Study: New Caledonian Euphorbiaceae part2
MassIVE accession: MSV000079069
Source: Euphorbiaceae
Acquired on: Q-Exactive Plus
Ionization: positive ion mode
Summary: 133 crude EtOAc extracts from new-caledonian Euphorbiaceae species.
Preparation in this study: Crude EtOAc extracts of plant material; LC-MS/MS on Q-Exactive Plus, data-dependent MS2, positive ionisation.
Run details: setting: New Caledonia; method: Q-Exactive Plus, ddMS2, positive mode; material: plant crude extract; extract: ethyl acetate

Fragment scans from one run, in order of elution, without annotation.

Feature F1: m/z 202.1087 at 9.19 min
Mz 68.0501 Int 3
Mz 79.0295 Int 5
Mz 93.0451 Int 6
Mz 95.0608 Int 3
Mz 119.0605 Int 3
Mz 120.0558 Int 19
Mz 121.0640 Int 4
Mz 134.0713 Int 4
Mz 161.0821 Int 100
Mz 162.0874 Int 5
Mz 175.0977 Int 4
Mz 179.0924 Int 5
Mz 202.1085 Int 16

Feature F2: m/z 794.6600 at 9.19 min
Mz 81.0705 Int 1
Mz 85.0765 Int 1
Mz 509.3803 Int 3
Mz 510.3848 Int 1
Mz 794.6570 Int 100

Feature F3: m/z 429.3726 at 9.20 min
Mz 55.0549 Int 2
Mz 57.0706 Int 23
Mz 67.0548 Int 3
Mz 69.0704 Int 6
Mz 71.0862 Int 16
Mz 81.0703 Int 9
Mz 83.0861 Int 5
Mz 85.1017 Int 11
Mz 95.0861 Int 9
Mz 109.1013 Int 3
Mz 149.0961 Int 10
Mz 163.1115 Int 19
Mz 164.0831 Int 8
Mz 165.0910 Int 100
Mz 166.0942 Int 8
Mz 175.1119 Int 6
Mz 177.0911 Int 11
Mz 187.1112 Int 3
Mz 191.1062 Int 13
Mz 205.1222 Int 12
Mz 219.1377 Int 6
Mz 311.2945 Int 11

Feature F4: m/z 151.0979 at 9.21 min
Mz 56.0501 Int 3
Mz 67.0297 Int 7
Mz 68.0501 Int 11
Mz 69.0453 Int 9
Mz 82.0656 Int 5
Mz 83.0609 Int 8
Mz 84.0561 Int 6
Mz 93.0453 Int 3
Mz 95.0607 Int 4
Mz 97.0764 Int 4
Mz 107.0606 Int 3
Mz 109.0764 Int 16
Mz 110.0716 Int 46
Mz 110.0835 Int 6
Mz 111.0794 Int 72
Mz 122.0716 Int 4
Mz 123.0918 Int 3
Mz 124.0871 Int 16
Mz 133.0760 Int 3
Mz 134.0712 Int 13
Mz 135.0917 Int 4
Mz 151.0977 Int 100

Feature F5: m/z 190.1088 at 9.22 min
Mz 66.0345 Int 13
Mz 67.0297 Int 21
Mz 80.0500 Int 29
Mz 81.0452 Int 9
Mz 95.0608 Int 9
Mz 107.0607 Int 51
Mz 108.0562 Int 19
Mz 109.0766 Int 11
Mz 110.0717 Int 14
Mz 111.0794 Int 11
Mz 121.0763 Int 8
Mz 122.0713 Int 26
Mz 124.0871 Int 8
Mz 134.0715 Int 8
Mz 136.0867 Int 8
Mz 147.0665 Int 11
Mz 148.0868 Int 75
Mz 149.0821 Int 100
Mz 150.0903 Int 41
Mz 163.0977 Int 30
Mz 173.0824 Int 26
Mz 190.1083 Int 76

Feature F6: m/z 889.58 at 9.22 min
Mz 476.2108 Int 11
Mz 485.2330 Int 21
Mz 486.2393 Int 25
Mz 503.2433 Int 24
Mz 504.2478 Int 31
Mz 515.2435 Int 20
Mz 516.2476 Int 34
Mz 517.2516 Int 10
Mz 522.2632 Int 12
Mz 531.2393 Int 56
Mz 532.2424 Int 100
Mz 533.2458 Int 30
Mz 549.2476 Int 19
Mz 550.2527 Int 28
Mz 551.2582 Int 12
Mz 559.2343 Int 27
Mz 560.2370 Int 52
Mz 561.2404 Int 18
Mz 591.2601 Int 16
Mz 592.2632 Int 34
Mz 593.2672 Int 12
Mz 610.2737 Int 13

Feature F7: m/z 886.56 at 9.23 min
Mz 69.0705 Int 4
Mz 459.2166 Int 7
Mz 475.2098 Int 11
Mz 477.2236 Int 5
Mz 485.2336 Int 23
Mz 486.2027 Int 5
Mz 502.2363 Int 4
Mz 503.2440 Int 40
Mz 513.2281 Int 5
Mz 515.2441 Int 34
Mz 521.2601 Int 12
Mz 531.2390 Int 100
Mz 541.2229 Int 9
Mz 547.2333 Int 17
Mz 548.2401 Int 12
Mz 549.2494 Int 27
Mz 550.2572 Int 4
Mz 559.2336 Int 52
Mz 579.2606 Int 5
Mz 591.2598 Int 31
Mz 607.2553 Int 5
Mz 609.2705 Int 12

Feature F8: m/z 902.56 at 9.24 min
Mz 451.2130 Int 7
Mz 465.2285 Int 12
Mz 466.2362 Int 8
Mz 477.2702 Int 8
Mz 491.2019 Int 6
Mz 492.2165 Int 5
Mz 493.2615 Int 16
Mz 494.2679 Int 5
Mz 503.2443 Int 100
Mz 504.2489 Int 7
Mz 521.2551 Int 45
Mz 523.2343 Int 6
Mz 537.2499 Int 85
Mz 538.2576 Int 85
Mz 547.2339 Int 22
Mz 565.2446 Int 82
Mz 566.2507 Int 6
Mz 579.2594 Int 6
Mz 581.2764 Int 10
Mz 606.2468 Int 6
Mz 607.2557 Int 12
Mz 625.2654 Int 8

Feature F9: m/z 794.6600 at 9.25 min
Mz 509.3827 Int 3
Mz 510.3855 Int 1
Mz 794.6581 Int 100

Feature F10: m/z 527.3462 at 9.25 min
Mz 57.0707 Int 2
Mz 63.8960 Int 1
Mz 63.8998 Int 2
Mz 89.0600 Int 1
Mz 267.0953 Int 2
Mz 303.0935 Int 1
Mz 344.1331 Int 1
Mz 415.2207 Int 8
Mz 416.2246 Int 1
Mz 455.2512 Int 2
Mz 456.2590 Int 12
Mz 457.2619 Int 2
Mz 527.3436 Int 100

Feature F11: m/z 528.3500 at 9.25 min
Mz 57.0707 Int 5
Mz 119.0857 Int 1
Mz 267.0949 Int 5
Mz 303.0956 Int 1
Mz 415.2198 Int 13
Mz 416.2242 Int 6
Mz 455.2506 Int 5
Mz 456.2588 Int 19
Mz 457.2614 Int 9
Mz 458.2603 Int 2
Mz 528.3473 Int 100

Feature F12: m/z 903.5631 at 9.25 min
Mz 451.2120 Int 7
Mz 465.2285 Int 12
Mz 466.2357 Int 11
Mz 477.2699 Int 7
Mz 492.2170 Int 6
Mz 493.2625 Int 18
Mz 494.2671 Int 9
Mz 503.2442 Int 79
Mz 504.2478 Int 19
Mz 521.2548 Int 43
Mz 522.2596 Int 10
Mz 523.2328 Int 6
Mz 537.2497 Int 72
Mz 538.2569 Int 100
Mz 539.2610 Int 16
Mz 547.2339 Int 23
Mz 548.2390 Int 6
Mz 565.2446 Int 73
Mz 566.2479 Int 18
Mz 581.2752 Int 9
Mz 607.2551 Int 12
Mz 625.2662 Int 9

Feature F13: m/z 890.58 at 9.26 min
Mz 485.2322 Int 15
Mz 486.2382 Int 23
Mz 487.2453 Int 21
Mz 503.2431 Int 18
Mz 504.2476 Int 35
Mz 505.2512 Int 31
Mz 515.2420 Int 20
Mz 516.2469 Int 37
Mz 517.2510 Int 30
Mz 531.2388 Int 36
Mz 532.2424 Int 100
Mz 533.2455 Int 91
Mz 534.2485 Int 18
Mz 550.2527 Int 26
Mz 551.2563 Int 27
Mz 559.2333 Int 15
Mz 560.2369 Int 47
Mz 561.2397 Int 52
Mz 562.2431 Int 13
Mz 592.2640 Int 28
Mz 593.2667 Int 30
Mz 610.2731 Int 13

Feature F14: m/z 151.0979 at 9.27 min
Mz 56.0502 Int 3
Mz 67.0298 Int 8
Mz 68.0332 Int 4
Mz 68.0502 Int 12
Mz 69.0454 Int 10
Mz 82.0657 Int 5
Mz 83.0610 Int 10
Mz 84.0562 Int 6
Mz 93.0453 Int 3
Mz 95.0608 Int 4
Mz 97.0766 Int 4
Mz 107.0609 Int 3
Mz 109.0766 Int 17
Mz 110.0718 Int 52
Mz 110.0835 Int 6
Mz 111.0796 Int 74
Mz 122.0716 Int 5
Mz 123.0920 Int 4
Mz 124.0872 Int 19
Mz 134.0714 Int 12
Mz 135.0918 Int 4
Mz 151.0979 Int 100

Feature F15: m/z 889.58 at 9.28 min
Mz 476.2120 Int 11
Mz 485.2332 Int 18
Mz 486.2394 Int 25
Mz 503.2441 Int 22
Mz 504.2478 Int 35
Mz 505.2527 Int 11
Mz 515.2438 Int 24
Mz 516.2477 Int 35
Mz 522.2626 Int 11
Mz 531.2396 Int 56
Mz 532.2426 Int 100
Mz 533.2458 Int 30
Mz 549.2481 Int 20
Mz 550.2534 Int 27
Mz 551.2574 Int 12
Mz 559.2343 Int 27
Mz 560.2374 Int 53
Mz 561.2404 Int 16
Mz 591.2602 Int 15
Mz 592.2637 Int 30
Mz 593.2670 Int 11
Mz 610.2732 Int 13

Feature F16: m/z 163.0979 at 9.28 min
Mz 54.0346 Int 85
Mz 68.0501 Int 3
Mz 72.9378 Int 5
Mz 80.0375 Int 4
Mz 81.0453 Int 61
Mz 82.0531 Int 3
Mz 83.0609 Int 3
Mz 95.0609 Int 12
Mz 97.0765 Int 6
Mz 110.0716 Int 2
Mz 113.9640 Int 17
Mz 120.0558 Int 3
Mz 121.0637 Int 8
Mz 121.0766 Int 6
Mz 122.0716 Int 100
Mz 123.0804 Int 7
Mz 131.9745 Int 3
Mz 136.0871 Int 54
Mz 140.0820 Int 5
Mz 146.0712 Int 4
Mz 163.0979 Int 95

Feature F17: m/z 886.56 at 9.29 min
Mz 459.2166 Int 7
Mz 475.2108 Int 11
Mz 477.2251 Int 5
Mz 485.2342 Int 22
Mz 486.2034 Int 5
Mz 502.2368 Int 4
Mz 503.2448 Int 40
Mz 513.2294 Int 5
Mz 515.2448 Int 33
Mz 521.2599 Int 12
Mz 531.2398 Int 100
Mz 541.2239 Int 8
Mz 547.2339 Int 14
Mz 548.2410 Int 10
Mz 549.2502 Int 25
Mz 550.2575 Int 4
Mz 559.2344 Int 52
Mz 579.2603 Int 4
Mz 591.2607 Int 32
Mz 607.2560 Int 5
Mz 608.2620 Int 3
Mz 609.2709 Int 12

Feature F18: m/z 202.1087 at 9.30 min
Mz 68.0502 Int 3
Mz 79.0297 Int 6
Mz 93.0453 Int 7
Mz 95.0609 Int 3
Mz 119.0607 Int 3
Mz 120.0560 Int 17
Mz 121.0642 Int 5
Mz 134.0714 Int 5
Mz 161.0824 Int 100
Mz 162.0885 Int 6
Mz 175.0983 Int 4
Mz 179.0929 Int 6
Mz 202.1089 Int 20

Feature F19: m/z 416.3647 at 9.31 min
Mz 57.0707 Int 4
Mz 71.0862 Int 3
Mz 135.0807 Int 3
Mz 150.0678 Int 26
Mz 151.0756 Int 100
Mz 152.0820 Int 9
Mz 163.0757 Int 3
Mz 164.0837 Int 3
Mz 177.0912 Int 11
Mz 191.1069 Int 26
Mz 192.1106 Int 3
Mz 205.1227 Int 4
Mz 416.3654 Int 8

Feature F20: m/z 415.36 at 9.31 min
Mz 57.0707 Int 5
Mz 69.0706 Int 2
Mz 71.0862 Int 5
Mz 83.0862 Int 2
Mz 85.1018 Int 2
Mz 135.0806 Int 3
Mz 149.0962 Int 3
Mz 150.0678 Int 18
Mz 151.0756 Int 100
Mz 152.0832 Int 5
Mz 163.0755 Int 3
Mz 164.0833 Int 2
Mz 177.0913 Int 19
Mz 191.1069 Int 24
Mz 205.1225 Int 6

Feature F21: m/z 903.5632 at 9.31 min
Mz 465.2286 Int 12
Mz 466.2366 Int 13
Mz 491.2041 Int 8
Mz 492.2053 Int 9
Mz 493.2648 Int 16
Mz 494.2697 Int 10
Mz 503.2453 Int 77
Mz 504.2496 Int 21
Mz 519.2386 Int 9
Mz 521.2560 Int 41
Mz 522.2610 Int 9
Mz 523.2335 Int 8
Mz 537.2508 Int 73
Mz 538.2576 Int 100
Mz 539.2615 Int 18
Mz 547.2346 Int 25
Mz 548.2387 Int 9
Mz 565.2454 Int 80
Mz 566.2493 Int 20
Mz 581.2779 Int 9
Mz 607.2560 Int 17
Mz 625.2657 Int 9

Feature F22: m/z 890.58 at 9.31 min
Mz 485.2333 Int 15
Mz 486.2383 Int 28
Mz 487.2458 Int 22
Mz 503.2438 Int 15
Mz 504.2485 Int 36
Mz 505.2522 Int 31
Mz 515.2423 Int 18
Mz 516.2477 Int 38
Mz 517.2515 Int 35
Mz 531.2400 Int 34
Mz 532.2430 Int 100
Mz 533.2462 Int 100
Mz 534.2496 Int 21
Mz 549.2473 Int 14
Mz 550.2529 Int 30
Mz 551.2572 Int 27
Mz 559.2343 Int 16
Mz 560.2375 Int 50
Mz 561.2408 Int 55
Mz 592.2638 Int 30
Mz 593.2672 Int 31
Mz 611.2776 Int 14

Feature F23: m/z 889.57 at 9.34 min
Mz 476.2122 Int 10
Mz 485.2336 Int 18
Mz 486.2402 Int 25
Mz 503.2441 Int 22
Mz 504.2485 Int 31
Mz 505.2533 Int 10
Mz 515.2441 Int 22
Mz 516.2477 Int 36
Mz 517.2514 Int 11
Mz 522.2630 Int 11
Mz 531.2396 Int 53
Mz 532.2429 Int 100
Mz 533.2460 Int 28
Mz 549.2482 Int 16
Mz 550.2537 Int 25
Mz 551.2573 Int 10
Mz 559.2341 Int 28
Mz 560.2377 Int 51
Mz 561.2399 Int 15
Mz 591.2606 Int 16
Mz 592.2642 Int 30
Mz 610.2734 Int 11

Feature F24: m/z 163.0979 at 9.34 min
Mz 54.0346 Int 84
Mz 56.0502 Int 2
Mz 68.0501 Int 2
Mz 72.9378 Int 4
Mz 80.0376 Int 4
Mz 81.0453 Int 69
Mz 82.0532 Int 4
Mz 83.0609 Int 2
Mz 95.0608 Int 12
Mz 97.0766 Int 5
Mz 113.9641 Int 13
Mz 120.0561 Int 3
Mz 121.0637 Int 8
Mz 121.0763 Int 5
Mz 122.0716 Int 100
Mz 123.0804 Int 6
Mz 131.9743 Int 3
Mz 136.0871 Int 54
Mz 140.0820 Int 6
Mz 146.0715 Int 3
Mz 163.0979 Int 98

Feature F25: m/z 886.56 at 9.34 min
Mz 459.2176 Int 7
Mz 475.2105 Int 11
Mz 477.2257 Int 5
Mz 485.2343 Int 22
Mz 486.2040 Int 6
Mz 502.2370 Int 4
Mz 503.2450 Int 39
Mz 513.2297 Int 5
Mz 515.2449 Int 33
Mz 521.2601 Int 12
Mz 531.2399 Int 100
Mz 541.2241 Int 9
Mz 547.2339 Int 13
Mz 548.2411 Int 10
Mz 549.2503 Int 25
Mz 550.2580 Int 4
Mz 559.2346 Int 52
Mz 579.2612 Int 4
Mz 591.2608 Int 32
Mz 607.2558 Int 4
Mz 608.2629 Int 4
Mz 609.2710 Int 13

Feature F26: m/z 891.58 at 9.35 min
Mz 486.2379 Int 23
Mz 487.2443 Int 23
Mz 488.2516 Int 13
Mz 504.2476 Int 28
Mz 505.2515 Int 35
Mz 506.2555 Int 20
Mz 516.2475 Int 27
Mz 517.2509 Int 34
Mz 518.2549 Int 19
Mz 531.2401 Int 15
Mz 532.2430 Int 64
Mz 533.2462 Int 100
Mz 534.2491 Int 62
Mz 550.2522 Int 19
Mz 551.2569 Int 27
Mz 552.2603 Int 20
Mz 560.2379 Int 29
Mz 561.2407 Int 54
Mz 562.2435 Int 37
Mz 592.2625 Int 15
Mz 593.2674 Int 29
Mz 594.2698 Int 24

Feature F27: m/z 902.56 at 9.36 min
Mz 491.2035 Int 34
Mz 492.2117 Int 23
Mz 501.2310 Int 23
Mz 503.2481 Int 77
Mz 505.2221 Int 10
Mz 517.2252 Int 11
Mz 518.2313 Int 11
Mz 519.2404 Int 49
Mz 520.2477 Int 9
Mz 521.2614 Int 27
Mz 529.2240 Int 12
Mz 536.2481 Int 8
Mz 537.2534 Int 51
Mz 538.2589 Int 52
Mz 547.2349 Int 27
Mz 551.2288 Int 8
Mz 563.2290 Int 12
Mz 564.2373 Int 16
Mz 565.2458 Int 100
Mz 566.2507 Int 12
Mz 607.2563 Int 15
Mz 623.2509 Int 9

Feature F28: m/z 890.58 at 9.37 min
Mz 485.2333 Int 13
Mz 486.2385 Int 28
Mz 487.2462 Int 20
Mz 503.2429 Int 17
Mz 504.2475 Int 35
Mz 505.2511 Int 29
Mz 515.2418 Int 19
Mz 516.2474 Int 36
Mz 517.2510 Int 30
Mz 531.2391 Int 36
Mz 532.2425 Int 100
Mz 533.2455 Int 93
Mz 534.2488 Int 19
Mz 549.2473 Int 13
Mz 550.2520 Int 26
Mz 551.2562 Int 26
Mz 559.2329 Int 15
Mz 560.2371 Int 49
Mz 561.2404 Int 50
Mz 592.2631 Int 26
Mz 593.2661 Int 31
Mz 611.2767 Int 13

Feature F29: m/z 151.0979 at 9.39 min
Mz 56.0504 Int 3
Mz 58.0659 Int 3
Mz 67.0298 Int 11
Mz 68.0332 Int 4
Mz 68.0501 Int 11
Mz 69.0454 Int 11
Mz 82.0658 Int 5
Mz 83.0610 Int 9
Mz 84.0562 Int 7
Mz 93.0452 Int 3
Mz 95.0609 Int 4
Mz 97.0764 Int 4
Mz 107.0608 Int 3
Mz 109.0767 Int 15
Mz 110.0717 Int 49
Mz 111.0795 Int 74
Mz 122.0715 Int 4
Mz 123.0919 Int 4
Mz 124.0872 Int 16
Mz 134.0714 Int 12
Mz 135.0917 Int 4
Mz 151.0978 Int 100

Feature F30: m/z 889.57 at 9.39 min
Mz 476.2110 Int 9
Mz 485.2348 Int 16
Mz 486.2402 Int 25
Mz 503.2449 Int 23
Mz 504.2490 Int 34
Mz 505.2534 Int 9
Mz 515.2452 Int 25
Mz 516.2485 Int 33
Mz 522.2639 Int 11
Mz 531.2405 Int 56
Mz 532.2437 Int 100
Mz 533.2469 Int 31
Mz 549.2485 Int 17
Mz 550.2540 Int 27
Mz 551.2585 Int 10
Mz 559.2352 Int 26
Mz 560.2384 Int 57
Mz 561.2413 Int 16
Mz 591.2607 Int 15
Mz 592.2648 Int 27
Mz 593.2682 Int 11
Mz 610.2744 Int 12
